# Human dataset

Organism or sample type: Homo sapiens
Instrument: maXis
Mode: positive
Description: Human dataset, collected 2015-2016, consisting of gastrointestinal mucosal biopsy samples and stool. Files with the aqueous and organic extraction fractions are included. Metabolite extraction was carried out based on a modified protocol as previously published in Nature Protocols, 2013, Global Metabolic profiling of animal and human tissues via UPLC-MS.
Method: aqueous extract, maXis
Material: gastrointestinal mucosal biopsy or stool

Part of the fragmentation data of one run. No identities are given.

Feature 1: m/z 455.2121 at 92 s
# Product m/z;height [%]
116.0725;12
177.0808;13
178.0823;18
195.0760;61
196.0773;19
213.0885;15
213.1148;13
223.0697;100
224.0681;16
294.1416;21
311.0568;12
322.1375;18
337.1200;12
453.1730;16

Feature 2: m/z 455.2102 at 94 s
# Product m/z;height [%]
107.0467;9
116.0692;17
130.0857;11
195.0750;45
196.0850;13
200.0670;9
223.0708;100
224.0746;21
225.1199;10
294.1395;16
306.0890;11
437.2051;13
439.1622;9
455.2163;17

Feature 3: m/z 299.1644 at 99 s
# Product m/z;height [%]
126.0889;16
138.0561;18
138.0914;20
151.0513;15
162.0575;16
168.1015;18
179.1181;18
195.0818;15
202.1069;22
255.0804;16
281.1534;17
297.1431;24
297.1773;16
299.1674;100

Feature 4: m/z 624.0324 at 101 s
# Product m/z;height [%]
289.9413;1
331.9534;2
393.9687;2
413.9753;2
415.9707;2
455.9846;3
457.9832;1
475.9906;3
477.9870;5
540.0043;11
541.0081;2
558.0153;4
622.0283;100
624.0300;2

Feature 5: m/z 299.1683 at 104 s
# Product m/z;height [%]
110.0585;7
136.0836;7
150.0660;7
150.0962;11
153.1002;11
162.0525;12
163.0513;8
180.0929;8
182.0881;10
182.1214;11
251.1362;8
281.1571;10
297.1798;14
299.1686;100

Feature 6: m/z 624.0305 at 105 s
# Product m/z;height [%]
289.9432;1
331.9534;1
351.9584;1
393.9703;3
413.9749;2
415.9732;1
455.9865;2
475.9911;3
477.9883;4
540.0042;11
541.0048;1
558.0141;4
622.0281;100
624.0323;2

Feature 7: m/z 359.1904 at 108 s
# Product m/z;height [%]
111.0542;44
112.0759;51
140.0704;36
162.0533;40
168.1013;55
170.1170;27
197.1287;35
200.1062;37
216.0921;26
231.1370;44
239.1033;51
270.0784;25
357.1753;26
359.1944;100

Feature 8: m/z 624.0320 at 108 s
# Product m/z;height [%]
331.9509;2
393.9689;3
413.9754;2
415.9720;1
455.9856;2
475.9914;3
477.9868;4
540.0042;11
541.0067;1
558.0133;4
622.0283;100
624.0326;3

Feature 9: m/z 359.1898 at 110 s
# Product m/z;height [%]
111.0584;30
112.0760;30
162.0554;29
165.0651;30
168.1019;42
196.0964;33
197.1265;35
200.1020;60
215.1378;31
216.1172;23
264.0181;31
357.1850;24
357.1946;36
359.1893;100

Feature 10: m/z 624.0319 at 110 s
# Product m/z;height [%]
331.9509;1
393.9683;3
413.9759;2
415.9705;2
455.9861;2
457.9808;1
475.9911;3
477.9873;5
540.0052;11
541.0058;2
558.0134;4
622.0283;100
624.0316;3

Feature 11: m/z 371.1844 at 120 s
# Product m/z;height [%]
100.0398;19
108.0446;28
112.1112;19
130.0822;19
144.1045;19
180.0990;20
185.0860;19
216.0589;21
272.1264;23
298.1631;23
324.1529;26
369.1890;22
369.2192;34
371.1865;100

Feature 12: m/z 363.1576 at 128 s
# Product m/z;height [%]
108.0433;35
149.1073;38
163.0423;66
164.0378;37
168.1029;62
175.0026;37
176.1031;49
188.0690;37
219.1460;50
235.0624;38
263.1003;100
315.1750;39
361.1412;40
361.1996;36

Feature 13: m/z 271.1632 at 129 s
# Product m/z;height [%]
94.0690;12
98.0991;14
124.0752;8
126.0924;9
136.0749;39
138.0946;9
152.0684;19
154.0833;16
170.0762;8
171.1171;10
183.1112;13
196.0970;9
227.0476;10
271.1625;100

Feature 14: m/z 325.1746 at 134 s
# Product m/z;height [%]
110.0622;22
163.0360;20
164.1049;35
182.1158;65
184.0445;22
189.1030;47
192.1008;22
207.1098;100
209.0763;22
210.1113;81
220.0574;17
225.1210;20
243.1071;17
325.1737;88

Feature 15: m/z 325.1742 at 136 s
# Product m/z;height [%]
107.0637;22
120.0779;23
130.0845;22
146.0944;20
164.1081;35
180.0988;20
182.1171;100
184.0403;19
191.0716;28
207.1131;74
208.1149;25
210.1111;73
239.1459;19
325.1747;80

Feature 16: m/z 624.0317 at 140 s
# Product m/z;height [%]
331.9524;1
351.9588;1
393.9693;3
413.9755;1
415.9731;2
455.9862;2
475.9912;3
477.9894;4
540.0034;11
541.0060;2
558.0152;4
622.0284;100
624.0316;3

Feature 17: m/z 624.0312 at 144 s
# Product m/z;height [%]
331.9522;1
351.9576;1
393.9694;3
413.9745;2
415.9694;2
455.9850;2
475.9919;3
477.9878;5
540.0049;12
541.0079;2
558.0151;4
622.0288;100
624.0319;2

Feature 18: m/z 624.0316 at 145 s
# Product m/z;height [%]
331.9541;1
351.9612;1
393.9699;3
413.9760;2
415.9722;1
455.9853;2
475.9923;2
477.9872;5
540.0048;11
541.0078;2
558.0138;4
622.0282;100
624.0325;2

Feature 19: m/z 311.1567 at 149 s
# Product m/z;height [%]
136.0747;43
137.0647;31
151.0892;32
163.0431;33
166.0872;59
168.1115;63
193.0967;36
208.0981;38
209.1257;32
211.0548;40
214.1169;31
275.0938;41
293.1480;34
311.1587;100

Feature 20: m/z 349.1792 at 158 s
# Product m/z;height [%]
123.0437;6
149.0706;6
176.0705;6
182.0788;7
187.1039;6
223.0561;6
231.1113;14
233.1289;8
243.1112;6
249.1221;9
305.1432;7
331.1237;6
347.1627;8
349.1787;100

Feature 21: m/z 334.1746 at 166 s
# Product m/z;height [%]
112.0633;10
113.0593;17
114.0658;23
146.0936;13
160.1138;12
161.0959;33
178.1222;13
181.0844;26
182.0901;11
199.0943;98
200.1014;46
248.1357;12
290.1479;30
334.1746;100

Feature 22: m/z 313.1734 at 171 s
# Product m/z;height [%]
96.0427;13
134.0592;12
150.0878;11
175.1236;12
193.0952;11
196.0946;34
208.0958;10
211.1062;30
236.0882;17
275.1432;15
292.0984;9
293.1488;14
311.1571;86
313.1751;100

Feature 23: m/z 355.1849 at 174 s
# Product m/z;height [%]
112.0772;52
130.0875;48
175.0898;54
180.1016;59
193.1017;47
198.1100;61
208.0950;90
210.1154;45
227.1424;46
238.1048;82
295.1595;53
310.1563;45
353.1931;45
355.1891;100

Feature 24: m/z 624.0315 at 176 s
# Product m/z;height [%]
331.9536;2
393.9721;2
413.9771;2
415.9707;2
455.9866;2
475.9949;3
477.9887;4
540.0050;11
541.0071;2
558.0153;4
622.0291;100
624.0332;3

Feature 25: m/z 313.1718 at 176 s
# Product m/z;height [%]
124.0814;14
141.1062;14
144.0787;21
150.0911;21
158.0938;16
166.0554;14
192.0973;16
193.0960;44
194.1365;14
196.0947;19
198.1112;16
211.1078;33
311.1579;100
313.1701;36

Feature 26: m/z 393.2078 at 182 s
# Product m/z;height [%]
110.0718;7
136.0773;6
145.0774;6
148.1103;6
193.0583;6
198.0976;5
249.1597;12
259.1221;6
267.0964;6
278.1531;5
293.1148;7
378.1551;7
391.1893;10
393.2068;100

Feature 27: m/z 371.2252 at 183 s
# Product m/z;height [%]
102.0518;38
120.0810;42
129.0995;38
164.0685;38
181.0931;42
182.0944;49
182.1166;37
184.0948;38
196.1468;53
197.1310;38
198.1108;47
214.1075;100
235.1216;45
369.2058;62

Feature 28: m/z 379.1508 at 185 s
# Product m/z;height [%]
110.0691;57
120.0807;87
159.0893;60
182.0808;61
233.1617;69
235.1417;72
251.1010;68
261.0847;95
261.1197;77
279.0971;66
361.1380;100
377.1761;86
377.2028;86
379.1489;82

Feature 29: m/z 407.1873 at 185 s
# Product m/z;height [%]
120.0816;31
136.0792;21
181.1101;23
195.0774;22
203.0613;19
210.0813;26
230.0800;19
276.1291;20
288.1017;19
349.1815;51
361.2231;23
405.1638;18
405.2018;28
407.1888;100

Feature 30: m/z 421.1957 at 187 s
# Product m/z;height [%]
120.0824;15
139.0848;13
177.1019;14
229.1209;13
231.1141;15
253.1177;14
273.1211;20
277.1447;15
291.1391;13
315.1350;14
363.1605;23
375.1968;24
419.1818;20
421.1930;100

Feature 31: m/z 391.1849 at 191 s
# Product m/z;height [%]
120.0806;2
136.0753;3
170.0576;2
173.0701;6
216.1024;2
227.1178;3
245.1289;6
248.1123;2
273.1223;45
274.1254;10
275.1290;3
291.1331;15
292.1402;4
391.1849;100

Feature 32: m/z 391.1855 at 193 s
# Product m/z;height [%]
101.0601;2
130.0884;2
145.0744;2
173.0698;5
227.1159;3
245.1283;8
246.1283;2
273.1223;59
274.1255;11
275.1278;2
291.1326;15
292.1373;3
389.1794;3
391.1853;100

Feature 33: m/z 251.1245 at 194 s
# Product m/z;height [%]
121.0095;13
132.0736;15
137.1061;13
149.0062;12
153.1405;18
176.0133;16
177.0244;100
190.0322;38
194.0261;24
207.1114;14
218.0292;13
233.1298;24
234.1467;15
236.0370;87

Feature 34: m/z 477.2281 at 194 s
# Product m/z;height [%]
198.0744;5
215.1410;5
251.1245;8
260.0934;6
292.0819;6
298.1426;6
314.1006;5
321.1175;5
328.1442;5
344.0767;5
371.1729;5
458.1762;5
475.2153;8
477.2281;100

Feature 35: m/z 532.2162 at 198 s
# Product m/z;height [%]
126.0895;5
181.0965;5
231.0656;5
265.0856;8
275.0917;12
293.0845;12
297.1120;4
325.1046;5
342.1090;6
473.1423;100
474.1475;34
475.1452;11
530.2447;4
532.2186;11

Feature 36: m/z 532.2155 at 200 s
# Product m/z;height [%]
181.0975;8
191.1067;8
227.1199;7
267.1216;8
276.0965;7
288.1172;7
290.1006;8
307.1115;8
325.1042;12
400.1147;7
473.1420;100
474.1458;19
475.1454;7
530.2310;11

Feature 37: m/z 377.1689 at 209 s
# Product m/z;height [%]
120.0809;13
140.0692;8
148.0741;11
159.0546;10
233.0892;10
233.1637;53
234.1663;9
235.1059;10
259.1056;13
277.1168;100
278.1189;16
359.1749;9
375.1912;9
377.1694;41

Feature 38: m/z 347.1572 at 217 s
# Product m/z;height [%]
137.0234;33
145.0275;22
147.0432;28
177.0562;24
204.0635;35
210.0877;21
249.0511;26
267.0632;100
270.0500;67
271.0607;30
285.0745;95
285.1215;22
286.0771;21
347.1549;44

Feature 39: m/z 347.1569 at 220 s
# Product m/z;height [%]
137.0241;23
180.0994;12
204.0641;64
222.0712;19
226.0870;13
229.1296;21
247.1420;19
249.1220;20
267.0631;24
285.0752;20
329.1917;12
345.1445;14
345.1814;13
347.1553;100

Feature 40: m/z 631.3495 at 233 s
# Product m/z;height [%]
111.0429;69
120.0801;41
133.0848;100
155.0712;69
177.1112;48
180.1018;39
239.1506;41
273.0803;39
297.1637;61
325.1272;40
408.1736;37
628.2530;47
629.2457;42
629.2938;41

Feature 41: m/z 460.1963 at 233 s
# Product m/z;height [%]
126.0516;13
137.0585;15
180.1004;34
187.1064;13
192.0665;13
206.0788;27
280.1502;15
306.1327;49
311.0872;31
324.1407;16
415.2884;14
458.1956;21
458.2168;15
460.1957;100

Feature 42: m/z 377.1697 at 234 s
# Product m/z;height [%]
146.0937;36
148.0409;33
180.1028;34
192.0954;32
233.1587;39
285.1224;44
315.1385;34
331.1638;37
332.1912;49
334.2157;67
346.1536;41
358.1435;39
359.1828;34
377.1671;100

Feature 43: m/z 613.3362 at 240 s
# Product m/z;height [%]
180.0717;3
180.1033;6
201.1230;7
214.1178;5
290.0767;4
292.0963;19
293.1007;4
327.0991;3
356.2164;3
389.1817;3
610.2449;4
611.2427;4
611.3007;5
613.3396;100

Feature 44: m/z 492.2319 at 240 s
# Product m/z;height [%]
120.0797;14
136.0741;14
164.0727;15
180.1022;18
202.0831;15
203.0710;15
289.1149;17
307.1262;35
333.1057;19
349.1382;21
474.2244;30
475.2245;17
490.2046;20
492.2297;100

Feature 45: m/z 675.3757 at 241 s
# Product m/z;height [%]
111.0466;10
119.0436;12
133.0856;17
138.0547;10
161.0620;10
166.0832;19
180.1015;12
197.0813;10
227.1781;11
309.1758;13
381.1272;10
483.2165;10
673.2143;23
673.3373;100

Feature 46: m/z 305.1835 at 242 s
# Product m/z;height [%]
110.0709;11
120.0795;11
121.0906;11
122.0616;11
136.0755;15
138.0910;25
146.0943;10
164.0683;11
180.1013;100
181.1053;10
229.1242;10
235.1408;12
261.1020;32
305.1848;12

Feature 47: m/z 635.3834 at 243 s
# Product m/z;height [%]
129.1037;55
133.0855;100
138.0903;41
180.0999;74
182.0795;41
249.0747;47
259.1058;36
315.1308;89
329.1427;47
331.1606;43
394.1941;39
403.1520;41
633.2582;62
633.3663;44

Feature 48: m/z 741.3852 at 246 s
# Product m/z;height [%]
120.0824;1
126.0963;1
127.0855;1
164.0696;2
182.0807;3
237.1232;1
347.1568;1
417.1826;1
418.1884;1
419.2426;1
420.1472;1
739.2831;1
739.3252;1
741.3864;100

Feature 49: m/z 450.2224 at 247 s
# Product m/z;height [%]
150.0544;61
164.0714;22
168.1015;54
180.1018;47
181.1728;20
194.1035;40
279.1358;25
281.1283;25
289.1230;21
307.1260;100
308.1267;35
325.1364;60
432.2080;20
450.2238;90

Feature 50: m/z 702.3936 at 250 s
# Product m/z;height [%]
164.0722;8
180.1010;4
182.0813;10
196.0927;4
244.1293;5
326.1686;4
359.1537;5
364.1348;4
380.2055;5
381.1746;4
484.2078;4
700.2292;4
700.2897;5
702.3953;100

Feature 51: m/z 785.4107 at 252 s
# Product m/z;height [%]
133.0834;1
156.0726;1
180.1021;1
182.0839;1
267.1247;1
347.1571;1
433.2064;1
450.2185;1
451.2113;1
765.4100;1
782.3425;1
783.3349;1
783.3922;1
785.4122;100

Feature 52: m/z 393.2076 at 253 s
# Product m/z;height [%]
133.0643;41
163.1226;87
164.0712;54
165.0588;49
168.1003;53
180.1017;100
215.1031;49
228.1090;40
257.0502;43
267.1363;91
285.1126;39
341.1354;40
345.1022;40
391.1951;54

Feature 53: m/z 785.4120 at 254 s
# Product m/z;height [%]
156.0775;4
162.0891;3
180.1012;3
182.0798;3
254.1155;3
399.1936;3
427.1289;3
437.1430;3
443.1624;3
463.1980;4
595.1402;3
769.2149;3
783.3434;3
785.4113;100

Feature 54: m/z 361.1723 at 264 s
# Product m/z;height [%]
136.0737;9
137.0587;9
138.0548;12
148.0759;10
166.0850;8
170.0613;17
204.0620;74
204.1004;8
206.1188;13
255.1069;11
273.1231;13
303.1334;10
359.1515;9
361.1721;100

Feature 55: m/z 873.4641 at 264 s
# Product m/z;height [%]
180.1027;9
182.0798;10
271.1470;4
293.1794;4
305.1793;5
336.2168;3
361.1473;5
517.2527;3
534.2817;4
536.2080;5
539.2690;4
549.2217;4
685.2139;4
873.4667;100

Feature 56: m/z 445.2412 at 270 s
# Product m/z;height [%]
124.0780;8
136.0730;6
141.0648;41
144.0815;9
150.0553;9
168.1040;7
180.1017;100
181.1026;18
251.1370;6
297.1424;11
317.1477;7
318.1561;10
443.1974;8
443.2617;6

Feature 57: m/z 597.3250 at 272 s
# Product m/z;height [%]
164.0720;49
166.0857;27
180.1001;57
182.0814;51
275.1730;34
290.1341;43
305.1843;47
345.1794;71
470.2617;63
472.2416;60
473.2441;44
594.3031;16
595.3318;21
597.3289;100

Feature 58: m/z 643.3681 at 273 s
# Product m/z;height [%]
108.0816;1
138.0915;5
166.0863;18
167.0897;3
168.1016;5
180.1018;52
181.1048;5
182.0809;2
245.1639;13
246.1672;2
287.1742;2
305.1855;100
306.1881;18
307.1894;2

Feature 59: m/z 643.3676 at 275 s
# Product m/z;height [%]
108.0802;1
138.0914;6
166.0861;21
167.0886;3
168.1017;5
180.1017;58
181.1048;6
182.0808;1
245.1637;14
246.1678;2
287.1732;2
305.1856;100
306.1878;18
307.1905;3

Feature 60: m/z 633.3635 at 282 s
# Product m/z;height [%]
133.0876;12
166.0860;9
177.1114;8
180.1014;28
181.1062;6
305.1837;15
306.1861;6
343.1637;100
344.1678;27
391.1830;9
466.2341;7
510.2166;7
630.3269;7
631.3214;7

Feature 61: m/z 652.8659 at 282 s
# Product m/z;height [%]
133.0853;61
166.0880;28
180.1024;100
299.1306;27
305.1558;26
305.1866;75
349.1833;41
359.1583;38
437.2353;35
484.2426;39
485.2505;78
510.2201;64
525.2839;28
635.3046;43

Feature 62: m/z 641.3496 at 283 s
# Product m/z;height [%]
133.0870;33
166.0858;48
180.1005;96
305.1844;98
343.1650;39
344.1717;70
346.1761;23
440.2124;39
441.2264;25
468.2446;67
469.2458;29
484.2435;51
609.3256;100
610.3325;27

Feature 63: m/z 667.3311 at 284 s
# Product m/z;height [%]
180.1008;20
305.1814;12
343.1640;17
373.1735;28
466.2328;100
467.2375;97
468.2440;32
498.2590;11
499.2628;26
500.2682;12
510.2241;22
511.2220;14
635.3022;49
636.3074;20

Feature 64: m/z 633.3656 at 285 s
# Product m/z;height [%]
180.1031;1
271.1436;1
329.1471;1
343.1648;34
344.1729;100
345.1742;1
468.2472;3
469.2563;20
470.2606;1
512.2376;14

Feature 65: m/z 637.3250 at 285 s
# Product m/z;height [%]
271.1439;3
329.1488;2
343.1660;65
344.1744;100
344.7836;2
345.1762;40
346.1787;5
468.2484;4
469.2565;35
470.2599;10
471.2631;2
512.2390;24
513.2416;7
637.3240;51

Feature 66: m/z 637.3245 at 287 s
# Product m/z;height [%]
271.1443;2
285.1593;1
329.1487;1
343.1657;50
344.1741;100
345.1761;25
346.1785;3
468.2479;3
469.2562;23
470.2587;6
471.2620;1
512.2382;15
513.2415;5
637.3232;45

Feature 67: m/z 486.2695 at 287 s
# Product m/z;height [%]
164.0814;2
180.1007;2
182.0922;4
196.1064;3
301.1620;2
343.1747;8
344.1782;2
345.1434;5
360.1765;2
361.1862;100
362.1886;21
363.1915;3
484.2989;2
486.2684;32

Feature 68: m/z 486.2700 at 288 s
# Product m/z;height [%]
180.1018;4
182.0926;5
196.1082;2
269.1362;2
301.1610;3
343.1751;11
345.1420;6
359.1951;3
360.1824;2
361.1861;100
362.1889;21
363.1919;4
484.2952;3
486.2695;25

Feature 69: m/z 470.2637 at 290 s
# Product m/z;height [%]
126.0930;4
152.0711;3
166.0862;14
178.0870;4
180.1017;10
271.1429;3
272.1512;3
285.1584;9
343.1620;3
344.1725;14
345.1801;100
346.1827;19
347.1852;3
470.2627;36

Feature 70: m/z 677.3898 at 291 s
# Product m/z;height [%]
126.0959;26
133.0849;44
166.0863;29
180.1007;100
303.1667;35
338.1201;51
341.1381;28
347.1541;21
361.1638;35
371.1722;22
431.1798;33
470.2673;23
534.2400;23
675.3409;26

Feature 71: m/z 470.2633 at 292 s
# Product m/z;height [%]
110.0707;4
126.0926;5
152.0716;5
166.0858;15
178.0872;7
180.1021;18
182.0910;5
272.1497;4
285.1589;11
344.1732;16
345.1793;100
346.1820;27
468.3071;5
470.2638;51

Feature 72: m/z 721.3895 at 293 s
# Product m/z;height [%]
133.0869;11
137.0614;7
180.1009;27
182.0809;7
349.1759;8
417.2470;7
468.2422;7
469.2475;7
593.3359;8
718.3900;19
718.8841;19
719.3826;18
719.8859;7
721.3879;100

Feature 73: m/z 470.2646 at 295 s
# Product m/z;height [%]
126.0919;5
156.0767;2
166.0859;8
178.0863;2
180.1017;5
194.0805;2
272.1519;3
285.1590;4
303.1685;2
344.1718;5
345.1807;100
346.1830;21
347.1848;3
470.2648;55

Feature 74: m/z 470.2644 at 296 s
# Product m/z;height [%]
126.0918;4
166.0860;9
178.0863;2
180.1017;6
194.0804;2
272.1510;3
285.1584;4
286.1638;2
303.1710;3
344.1716;6
345.1802;100
346.1826;21
347.1833;3
470.2642;48

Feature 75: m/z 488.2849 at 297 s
# Product m/z;height [%]
110.0724;6
166.0930;2
168.1012;3
178.0972;24
179.0992;3
180.1020;9
184.1078;6
196.1079;100
197.1100;9
345.1434;10
346.1443;2
361.1836;3
365.1860;2
488.2855;22

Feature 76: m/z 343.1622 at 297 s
# Product m/z;height [%]
107.0494;30
136.0763;28
147.0817;21
150.0927;25
180.1025;40
215.0845;24
224.0524;20
239.1737;24
298.1710;35
300.1131;20
315.0502;22
315.1678;33
327.1650;31
343.1630;100

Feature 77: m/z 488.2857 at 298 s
# Product m/z;height [%]
110.0713;4
166.0906;2
168.1024;3
178.0972;28
179.0992;3
180.1017;7
184.1067;6
196.1080;100
197.1102;10
345.1432;11
346.1429;3
361.1865;3
474.3559;6
488.2844;22

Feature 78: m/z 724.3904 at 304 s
# Product m/z;height [%]
166.0840;2
180.1027;2
303.1668;2
307.1277;3
309.1442;2
345.1826;2
470.2630;2
474.2227;29
475.2274;7
476.2263;2
599.3067;65
600.3091;25
601.3130;5
724.3911;100

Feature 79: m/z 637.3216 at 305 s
# Product m/z;height [%]
343.1279;16
343.1641;46
344.1716;100
345.1740;23
466.2315;25
469.2554;22
484.2426;90
498.2571;15
510.2216;68
511.2234;23
512.2363;21
591.3116;18
635.3042;27
637.3222;38

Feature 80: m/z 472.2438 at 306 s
# Product m/z;height [%]
120.0811;1
124.0762;3
138.0917;1
166.0853;2
168.0651;6
180.1025;100
181.1049;13
303.1697;16
304.1719;3
345.1797;3
346.1840;1
347.1600;18
348.1620;3
470.2622;1

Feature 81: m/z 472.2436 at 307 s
# Product m/z;height [%]
124.0759;4
138.0924;2
166.0872;2
168.0656;9
180.1021;100
181.1050;10
182.1044;2
303.1696;14
304.1726;3
345.1776;7
346.1813;2
347.1583;14
348.1628;3
470.2637;3

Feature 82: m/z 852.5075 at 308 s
# Product m/z;height [%]
180.1001;7
232.1284;2
238.1064;2
305.1805;3
468.2440;2
484.2209;2
501.2642;2
570.3162;2
593.3406;3
595.3510;2
599.2694;2
850.3204;2
850.4832;5
852.5074;100

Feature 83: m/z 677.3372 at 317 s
# Product m/z;height [%]
126.0906;55
180.1020;80
321.1338;38
324.1080;70
342.1175;85
373.1311;38
391.1509;43
416.2178;100
431.1799;79
516.2338;56
532.2545;72
534.2421;42
541.2972;54
595.3581;43

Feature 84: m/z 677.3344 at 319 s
# Product m/z;height [%]
180.1019;100
196.0963;35
261.1255;35
282.0928;35
324.1043;70
342.1193;58
416.2167;83
431.1814;77
472.2303;36
500.2395;41
516.2324;61
518.2498;34
534.2484;47
625.3119;36

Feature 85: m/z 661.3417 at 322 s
# Product m/z;height [%]
126.0911;28
166.0883;38
168.1025;30
180.1009;61
207.1133;32
303.1696;31
335.1570;70
351.1499;30
353.1689;100
482.2257;37
500.2358;31
518.2485;38
633.2961;28
643.3284;37

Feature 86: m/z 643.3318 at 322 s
# Product m/z;height [%]
168.1013;64
180.1014;100
295.1610;43
303.1685;36
359.1599;34
395.1810;38
466.2310;47
484.2414;90
485.2438;54
500.2348;31
502.2553;31
518.2438;29
591.3105;39
609.3190;29

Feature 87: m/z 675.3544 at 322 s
# Product m/z;height [%]
126.0903;38
180.0981;58
228.0861;54
273.1602;36
291.1700;33
324.1018;53
338.1202;30
431.1875;28
482.2263;35
500.2381;68
516.2328;49
518.2476;100
519.2513;32
532.2687;45

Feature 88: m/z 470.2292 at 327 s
# Product m/z;height [%]
108.0810;8
120.0842;5
147.1158;5
150.0909;5
166.0850;8
168.1022;7
180.1014;55
181.0505;5
293.1798;4
301.1561;5
303.1695;5
345.1433;100
346.1443;27
347.1543;8

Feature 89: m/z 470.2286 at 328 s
# Product m/z;height [%]
126.0898;3
138.0904;4
168.1006;5
180.0685;4
180.1012;41
181.0712;4
181.1027;5
271.0991;6
303.1674;6
317.1513;6
327.1336;4
345.1432;100
346.1457;22
347.1537;5

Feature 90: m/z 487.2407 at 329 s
# Product m/z;height [%]
147.1152;15
153.0542;30
154.0571;12
165.0550;21
168.1019;100
169.1021;18
180.1016;41
195.0664;21
196.0947;43
211.1495;12
293.1838;23
303.1695;13
345.1417;12
361.1787;16

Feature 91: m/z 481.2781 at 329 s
# Product m/z;height [%]
133.1002;92
159.1145;75
166.0854;63
173.1305;66
180.1020;77
227.1412;68
307.1705;67
325.1779;73
381.2403;66
403.2441;83
409.2352;91
421.2571;70
427.2449;95
463.2652;100
